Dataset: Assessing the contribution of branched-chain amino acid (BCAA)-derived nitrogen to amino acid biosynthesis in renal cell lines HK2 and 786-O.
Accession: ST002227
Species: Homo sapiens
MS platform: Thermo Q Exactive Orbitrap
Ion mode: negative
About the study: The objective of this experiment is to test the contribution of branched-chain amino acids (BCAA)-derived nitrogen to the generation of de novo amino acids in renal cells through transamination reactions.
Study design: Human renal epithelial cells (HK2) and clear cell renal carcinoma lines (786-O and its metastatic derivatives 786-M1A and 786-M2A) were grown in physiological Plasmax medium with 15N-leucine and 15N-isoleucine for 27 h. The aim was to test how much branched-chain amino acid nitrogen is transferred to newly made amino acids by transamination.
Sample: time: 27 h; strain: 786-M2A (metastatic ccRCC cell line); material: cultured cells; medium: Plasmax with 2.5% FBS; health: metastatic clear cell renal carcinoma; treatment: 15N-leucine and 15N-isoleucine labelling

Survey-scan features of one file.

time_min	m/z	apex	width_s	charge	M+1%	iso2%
0.08	94.980	3.9e6	7	-	-	-
0.26	143.107	1.2e6	8	-	-	-
0.28	91.022	2.4e6	12	-	-	-
0.28	157.123	9.6e5	8	-	-	-
0.39	87.045	1.5e6	9	-	-	-
0.39	157.123	9.7e5	22	-	-	-
0.45	172.957	2.4e6	17	-	-	-
0.50	93.034	2.1e6	40	-	-	-
0.50	87.045	1.6e6	9	-	-	-
0.71	87.045	1.6e6	25	-	-	-
0.76	172.957	2.7e6	8	-	-	-
1.01	94.980	4.3e6	13	-	-	-
1.01	172.957	2.6e6	9	-	-	-
1.06	93.034	1.9e6	8	-	-	-
1.17	172.957	2.7e6	9	-	-	-
1.17	157.123	9.8e5	18	-	-	-
1.19	94.980	4.5e6	10	-	-	-
1.19	93.034	2.0e6	5	-	-	-
1.21	143.107	1.2e6	58	-	-	-
1.23	157.123	1.0e6	8	-	-	-
1.31	91.022	2.6e6	17	-	-	-
1.38	473.281	1.4e7	8	1	30	5
1.38	535.282	1.2e6	8	1	32	6
1.40	265.147	1.3e6	9	1	13	5
1.40	311.168	1.2e6	9	1	18	6
1.42	655.421	2.5e6	10	1	45	10
1.42	283.264	1.7e6	10	1	18	-
1.42	748.527	1.2e6	13	1	41	-
1.42	165.040	1.2e6	22	1	4	8
1.42	742.538	1.0e6	12	1	49	-
1.42	239.059	9.8e5	16	-	-	-
1.44	255.232	2.8e6	10	1	16	-
1.44	251.095	2.4e6	8	1	10	3
1.46	388.155	9.5e6	12	1	24	3
1.46	404.149	1.4e6	12	1	25	5
1.48	293.175	2.8e6	10	1	20	2
1.53	393.228	2.7e6	10	1	26	7
1.53	123.902	1.5e6	27	-	-	-
1.53	343.170	1.1e6	13	1	28	5
1.55	395.243	3.2e7	10	1	24	4
1.55	205.159	3.2e6	14	1	15	-
1.55	93.034	2.0e6	33	-	-	-
1.55	157.123	1.4e6	43	-	-	-
1.55	431.219	9.7e5	13	1	25	33
1.57	458.239	1.8e6	14	1	24	4
1.57	135.066	1.1e6	10	-	-	-
1.57	524.277	1.0e6	9	1	30	-
1.59	87.045	1.7e6	42	-	-	-
1.59	500.277	1.3e6	10	1	30	-
1.62	143.107	1.3e6	22	-	-	-
1.64	339.180	2.6e6	9	1	19	3
1.70	237.124	4.1e6	27	1	13	-
1.72	129.055	2.3e6	5	1	6	-
1.72	231.080	1.3e6	5	-	-	-
1.72	174.059	9.8e5	5	1	7	-
1.74	115.076	2.5e6	98	-	-	-
1.74	190.054	2.4e6	5	-	-	-
1.74	217.064	1.3e6	4	1	11	-
1.77	183.082	2.5e8	6	1	10	1
1.77	182.076	9.8e6	6	-	-	-
1.77	139.092	6.8e6	5	1	8	-
1.77	367.171	2.9e6	5	1	22	-
1.77	91.022	2.9e6	37	-	-	-
1.79	357.047	1.9e6	9	1	14	7
1.81	172.957	2.2e6	5	-	-	-
1.81	87.045	1.8e6	18	-	-	-
1.81	90.971	9.8e5	13	-	-	-
1.83	94.980	5.2e6	38	-	-	-
1.85	218.103	1.8e7	9	1	10	1
1.89	100.985	1.7e6	23	-	-	-
1.91	194.905	1.3e6	34	-	-	-
1.93	172.957	3.7e6	15	-	-	-
1.96	115.076	2.4e6	9	-	-	-
1.98	75.008	3.7e6	4	-	-	-
2.02	139.092	1.1e6	8	-	-	-
2.04	75.008	1.3e7	9	-	-	-
2.06	87.045	1.8e6	18	-	-	-
2.12	91.022	2.9e6	18	1	3	-
2.16	75.008	1.4e7	4	1	5	-
2.23	157.123	1.1e6	9	-	-	-
2.25	75.009	1.5e7	6	-	-	-
2.33	75.009	1.4e7	8	1	5	-
2.33	157.123	9.9e5	5	-	-	-
2.35	91.022	2.8e6	5	-	-	-
2.40	100.985	1.1e6	9	-	-	-
2.42	75.009	1.6e7	5	1	4	2
2.44	157.123	1.0e6	6	-	-	-
2.50	143.107	1.4e6	62	-	-	-
2.54	91.022	3.0e6	15	-	-	-
2.56	115.076	2.6e6	53	-	-	-
2.56	93.034	2.5e6	52	-	-	-
2.56	157.123	1.1e6	32	-	-	-
2.56	114.936	9.8e5	11	-	-	-
2.61	353.048	8.0e6	6	1	19	4
2.61	237.124	4.9e6	7	1	12	-
2.61	217.064	1.2e6	5	-	-	-
2.63	183.082	5.0e8	5	1	10	1
2.63	182.076	1.9e7	5	-	-	-
2.63	367.171	1.5e7	5	1	21	-
2.63	139.092	1.4e7	5	1	9	-
2.63	389.153	3.2e6	5	1	19	-
2.63	205.064	2.4e6	5	1	8	-
2.63	190.054	2.1e6	5	-	-	-
2.63	87.045	1.9e6	25	-	-	-
2.63	133.991	1.6e6	7	-	-	-
2.63	121.029	1.3e6	80	-	-	-
2.63	176.038	1.1e6	5	-	-	-
2.63	283.007	1.1e6	5	-	-	-
2.63	123.902	9.8e5	50	-	-	-
2.65	93.034	2.3e6	31	-	-	-
2.67	357.047	2.2e6	9	1	15	8
2.71	172.957	1.8e6	5	-	-	-
2.84	94.980	5.1e6	5	-	-	-
2.84	87.008	9.8e5	10	-	-	-
2.88	218.103	2.8e7	16	1	10	1
2.99	172.957	2.8e6	17	-	-	-
3.01	89.024	2.4e6	9	-	-	-
3.10	87.045	1.7e6	13	-	-	-
3.12	172.957	3.1e6	13	-	-	-
3.12	115.076	2.3e6	17	-	-	-
3.12	157.123	9.9e5	13	-	-	-
3.14	89.024	1.0e7	10	-	-	-
3.25	94.980	5.5e6	9	-	-	-
3.25	93.034	2.1e6	39	-	-	-
3.29	94.980	5.6e6	17	-	-	-
3.31	89.024	1.6e7	18	1	3	1
3.33	157.123	1.0e6	8	-	-	-
3.44	112.051	1.8e6	13	1	5	-
3.61	146.965	2.1e6	19	-	-	-
3.63	157.123	1.1e6	12	-	-	-
3.65	164.071	7.0e6	14	1	10	-
3.65	172.957	1.7e6	12	-	-	-
3.72	116.035	1.4e6	22	-	-	-
3.74	128.035	6.8e6	8	1	6	-
3.87	128.035	9.6e6	18	1	5	1
3.92	94.980	5.7e6	12	-	-	-
3.92	157.123	1.0e6	28	-	-	-
4.04	94.980	5.9e6	9	-	-	-
4.09	115.076	2.5e6	23	-	-	-
4.11	172.957	3.1e6	28	-	-	-
4.13	93.034	2.0e6	28	-	-	-
4.19	131.084	7.7e6	19	1	6	-
4.23	146.045	5.5e6	25	1	5	-
4.23	93.034	2.0e6	11	-	-	-
4.47	115.076	2.5e6	26	-	-	-
4.47	157.123	1.0e6	36	-	-	-
4.49	172.957	4.3e6	33	-	-	-
4.51	94.980	6.1e6	18	1	0	-
4.51	93.034	2.1e6	28	-	-	-
4.51	87.045	1.7e6	85	-	-	-
4.53	130.087	3.5e6	40	1	7	10
4.53	91.022	2.9e6	13	-	-	-
4.53	143.107	1.3e6	129	-	-	-
4.68	148.043	1.0e6	8	-	-	-
4.77	148.043	1.3e6	7	-	-	-
4.77	100.985	1.3e6	215	-	-	-
4.98	94.980	6.1e6	28	-	-	-
4.98	172.957	4.0e6	21	-	-	-
4.98	91.022	2.8e6	9	-	-	-
5.00	157.123	1.0e6	18	-	-	-
5.05	94.980	6.1e6	9	-	-	-
5.09	203.082	1.1e7	19	1	12	1
5.30	87.045	1.6e6	6	-	-	-
5.34	94.980	6.1e6	10	-	-	-
5.41	91.022	2.8e6	26	-	-	-
5.52	172.957	3.1e6	17	-	-	-
5.52	115.076	2.4e6	70	-	-	-
5.52	87.045	1.7e6	58	-	-	-
5.54	94.980	6.1e6	23	1	0	-
5.54	91.022	2.7e6	22	-	-	-
5.54	169.849	1.2e6	22	-	-	-
5.56	157.123	1.0e6	14	-	-	-
5.62	143.107	1.2e6	33	-	-	-
5.67	93.034	2.1e6	33	-	-	-
5.71	135.030	1.0e6	10	-	-	-
5.77	116.071	4.6e6	23	1	5	-
5.77	123.902	1.5e6	18	-	-	-
5.84	124.122	7.4e6	24	1	5	1
5.92	91.022	2.7e6	67	-	-	-
5.96	96.970	3.6e6	9	-	-	-
6.00	169.833	3.9e6	29	-	-	-
6.00	167.836	2.9e6	34	-	-	-
6.00	171.831	1.8e6	33	-	-	-
6.07	96.970	6.9e6	6	-	-	-
6.07	143.107	1.2e6	19	-	-	-
6.09	115.076	2.4e6	14	-	-	-
6.11	93.034	1.8e6	6	-	-	-
6.11	187.037	1.6e6	18	1	5	39
6.13	134.865	6.5e6	48	-	-	-
6.15	132.867	7.0e6	28	-	-	-
6.15	135.030	1.7e6	14	-	-	-
6.17	93.034	1.7e6	8	-	-	-
6.19	94.925	1.0e6	15	-	-	-
6.25	115.053	9.5e5	16	-	-	-
6.28	114.056	9.8e6	15	-	-	-
6.28	136.891	1.1e6	28	-	-	-
6.30	134.894	3.2e6	54	-	-	-
6.30	135.029	1.8e6	8	-	-	-
6.30	124.122	9.5e5	20	-	-	-
6.36	237.124	3.4e6	36	-	-	-
6.36	92.928	2.1e6	19	-	-	-
6.38	96.970	1.4e7	19	-	-	-
6.38	94.925	1.7e6	11	-	-	-
6.42	87.045	1.3e6	14	-	-	-
6.44	135.030	2.1e6	8	1	5	-
6.44	273.101	1.0e6	28	-	-	-
6.46	172.957	1.6e6	11	-	-	-
6.49	93.034	1.4e6	19	-	-	-
6.51	94.925	3.8e6	8	-	-	-
6.53	208.934	2.8e7	18	-	-	-
6.53	210.931	1.1e7	18	1	0	6
6.53	209.934	2.9e6	16	1	11	37
6.53	287.911	1.0e6	18	1	12	43
6.55	96.969	1.5e7	13	-	-	-
6.55	286.911	6.8e6	18	-	-	-
6.55	288.908	2.8e6	19	-	-	-
6.55	336.898	1.3e6	22	1	20	14
6.57	92.928	6.9e6	12	-	-	-
6.59	94.925	5.1e6	31	-	-	-
6.59	172.957	1.9e6	29	-	-	-
6.61	96.922	9.5e5	23	-	-	-
6.65	312.908	2.8e6	43	1	27	43
6.67	92.928	7.0e6	11	-	-	-
6.69	87.045	1.0e6	13	-	-	-
6.74	198.954	1.5e6	38	-	-	-
6.74	332.915	1.3e6	39	1	18	-
6.82	330.918	2.9e6	41	1	25	-
6.84	252.941	1.0e6	39	-	-	-
7.03	96.969	1.8e7	12	-	-	-
7.03	98.967	7.2e6	70	1	1	-
7.06	146.082	3.7e6	9	-	-	-
7.10	92.928	6.7e6	9	-	-	-
7.10	196.074	6.3e6	13	1	8	36
7.10	134.894	1.6e6	8	-	-	-
7.12	94.925	5.0e6	6	-	-	-
7.14	288.908	2.7e6	8	-	-	-
7.14	232.924	2.5e6	46	-	-	-
7.14	391.025	1.5e6	6	-	-	-
7.14	157.036	1.1e6	6	1	6	-
7.16	287.051	7.7e7	12	1	7	2
7.16	208.934	2.4e7	8	1	0	42
7.16	111.020	1.4e7	12	1	4	1
7.16	215.032	9.6e6	32	1	7	35
7.16	112.017	3.5e6	12	1	5	-
7.16	209.934	2.3e6	8	1	12	38
7.16	243.061	1.9e6	12	1	10	4
7.16	93.034	1.6e6	9	-	-	-
7.16	143.107	1.1e6	58	-	-	-
7.18	288.048	1.8e7	12	1	9	2
7.23	132.867	1.0e7	23	-	-	-
7.25	180.066	3.0e6	19	-	-	-
7.25	135.030	1.7e6	12	1	6	-
7.27	87.045	1.7e6	20	-	-	-
7.29	115.076	2.6e6	12	-	-	-
7.29	101.024	9.8e5	11	1	6	-
7.31	222.098	1.4e6	18	1	9	-
7.33	94.980	4.9e6	17	-	-	-
7.33	167.836	3.6e6	15	-	-	-
7.40	93.034	2.1e6	22	-	-	-
7.40	143.107	1.4e6	104	-	-	-
7.42	91.022	3.0e6	22	-	-	-
7.46	167.020	2.1e7	8	1	5	1
7.46	169.833	1.2e7	19	-	-	-
7.46	183.082	1.1e7	5	-	-	-
7.46	134.894	7.3e6	5	-	-	-
7.46	171.831	6.0e6	10	-	-	-
7.46	237.124	4.8e6	5	1	12	-
7.46	136.863	3.1e6	31	-	-	-
7.46	197.807	2.5e6	5	-	-	-
7.46	136.891	2.4e6	5	-	-	-
7.46	160.841	2.3e6	8	-	-	-
7.46	162.839	2.2e6	8	-	-	-
7.46	135.030	2.1e6	6	-	-	-
7.46	293.175	2.0e6	5	1	16	-
7.46	195.810	2.0e6	5	-	-	-
7.46	92.928	1.8e6	5	-	-	-
7.46	94.925	1.4e6	5	-	-	-
7.46	173.828	1.3e6	19	-	-	-
7.46	199.804	1.2e6	5	-	-	-
7.46	114.056	1.2e6	42	-	-	-
7.46	246.056	1.1e6	5	-	-	-
7.46	170.833	1.1e6	24	-	-	-
7.46	128.035	1.0e6	5	-	-	-
7.46	329.152	9.8e5	5	-	-	-
7.50	132.867	4.9e6	13	-	-	-
7.50	157.123	1.2e6	91	-	-	-
7.50	100.985	1.0e6	18	-	-	-
7.52	172.957	9.6e5	5	-	-	-
7.55	134.894	1.5e6	5	-	-	-
7.63	157.123	1.1e6	8	-	-	-
7.67	87.045	1.7e6	81	-	-	-
7.69	157.123	1.2e6	10	-	-	-
7.72	217.048	6.1e6	25	1	7	1
7.78	181.071	4.6e6	27	1	7	1
7.78	219.045	2.2e6	23	1	7	1
7.80	172.957	1.8e6	16	-	-	-
7.80	102.056	1.0e6	27	1	5	-
7.93	115.076	2.6e6	10	-	-	-
7.95	157.123	1.1e6	55	-	-	-
8.01	94.980	6.6e6	23	-	-	-
8.01	91.022	2.9e6	11	-	-	-
8.03	123.902	1.8e6	85	-	-	-
8.05	245.042	4.5e6	19	1	7	2
8.07	91.022	2.9e6	19	-	-	-
8.07	132.867	1.4e6	6	-	-	-
8.14	115.076	2.6e6	36	-	-	-
8.18	132.867	1.1e6	22	-	-	-
8.31	166.054	1.8e6	197	-	-	-
8.37	94.980	6.6e6	22	-	-	-
8.39	172.957	4.0e6	42	-	-	-
8.45	195.050	1.8e6	24	1	6	2
8.45	100.985	1.3e6	79	-	-	-
8.60	172.957	4.2e6	11	-	-	-
8.67	215.032	3.1e6	22	1	7	33
8.77	172.957	2.9e6	13	-	-	-
8.77	91.022	2.9e6	23	-	-	-
8.77	259.090	9.7e5	9	1	8	-
8.82	298.114	6.4e6	14	1	11	2
8.86	118.051	1.5e7	18	1	4	1
8.86	292.016	2.0e6	14	-	-	-
8.88	100.985	1.3e6	6	-	-	-
8.90	87.045	1.8e6	13	-	-	-
8.92	124.007	8.0e7	6	-	-	-
8.94	101.061	3.0e6	204	-	-	-
8.94	93.034	2.1e6	89	-	-	-
8.96	91.022	3.1e6	19	-	-	-
8.96	115.076	2.6e6	67	-	-	-
8.98	297.972	3.7e6	20	-	-	-
9.01	124.007	9.9e7	15	1	2	4
9.01	249.021	2.5e6	13	1	4	9
9.03	100.985	1.3e6	9	-	-	-
9.05	157.123	1.2e6	66	-	-	-
9.07	304.070	3.3e6	27	1	10	5
9.09	271.003	4.0e6	23	1	4	9
9.09	375.949	1.3e6	23	1	16	15
9.15	94.980	7.2e6	48	-	-	-
9.15	93.034	2.1e6	18	-	-	-
9.17	172.957	4.4e6	13	-	-	-
9.24	143.107	1.4e6	24	-	-	-
9.24	100.985	1.4e6	24	-	-	-
9.28	88.040	2.8e6	5	-	-	-
9.28	215.032	2.6e6	8	1	8	34
9.28	194.905	1.4e6	27	-	-	-
9.32	154.947	1.1e6	14	-	-	-
9.34	130.051	1.5e6	19	1	6	-
9.34	232.924	1.2e6	18	-	-	-
9.34	171.006	1.1e6	5	-	-	-
9.36	172.957	6.5e6	9	-	-	-
9.39	88.040	9.3e6	6	1	3	-
9.43	94.980	9.0e6	24	-	-	-
9.43	334.125	1.3e6	15	1	14	-
9.45	88.040	1.1e7	11	1	3	-
9.45	155.065	2.1e6	7	-	-	-
9.49	130.062	6.8e6	16	1	5	-
9.49	283.113	1.8e6	15	1	8	-
9.49	152.044	1.1e6	16	-	-	-
9.51	143.107	1.3e6	34	-	-	-
9.53	387.164	2.8e6	14	1	13	2
9.55	307.113	1.1e6	17	-	-	-
9.57	154.062	3.8e7	24	1	7	1
9.57	288.119	2.2e6	16	1	10	3
9.59	226.048	1.3e6	19	1	7	-
9.61	318.095	3.6e7	16	1	10	2
9.61	171.006	2.2e7	11	1	4	1
9.61	256.095	5.0e6	16	1	9	1
9.61	197.021	4.1e6	16	-	-	-
9.61	93.034	2.1e6	22	-	-	-
9.63	302.100	1.0e6	16	1	10	-
9.65	192.988	1.3e6	20	-	-	-
9.72	108.012	1.1e6	13	-	-	-
9.74	91.022	3.0e6	42	-	-	-
9.74	93.034	2.1e6	55	-	-	-
9.78	94.980	8.9e6	18	-	-	-
9.80	172.957	5.8e6	10	-	-	-
9.80	115.076	2.4e6	25	-	-	-
9.89	94.980	8.5e6	8	-	-	-
9.89	154.947	1.3e6	14	-	-	-
9.93	143.107	1.2e6	8	-	-	-
10.03	94.980	8.2e6	6	-	-	-
10.03	127.051	1.7e6	8	1	6	-
10.03	157.123	1.1e6	15	-	-	-
10.06	91.022	2.9e6	11	-	-	-
10.06	313.112	2.0e6	13	1	11	-
10.06	167.043	1.4e6	18	-	-	-
10.06	143.107	1.3e6	19	-	-	-
10.06	128.035	1.1e6	9	-	-	-
10.08	145.061	3.8e7	14	1	6	1
10.08	134.894	1.6e6	6	-	-	-
10.10	319.026	2.1e6	14	-	-	-
10.10	127.051	1.6e6	8	1	6	-
10.14	94.980	8.1e6	5	-	-	-
10.14	131.046	4.4e6	14	1	4	1
10.24	91.022	2.9e6	13	-	-	-
10.24	161.045	2.3e6	5	-	-	-
10.26	172.957	6.8e6	28	-	-	-
10.29	154.947	1.3e6	20	-	-	-
10.31	115.076	2.6e6	13	-	-	-
10.31	100.985	1.6e6	52	-	-	-
10.31	232.924	1.6e6	39	-	-	-
10.35	123.902	2.0e6	110	-	-	-
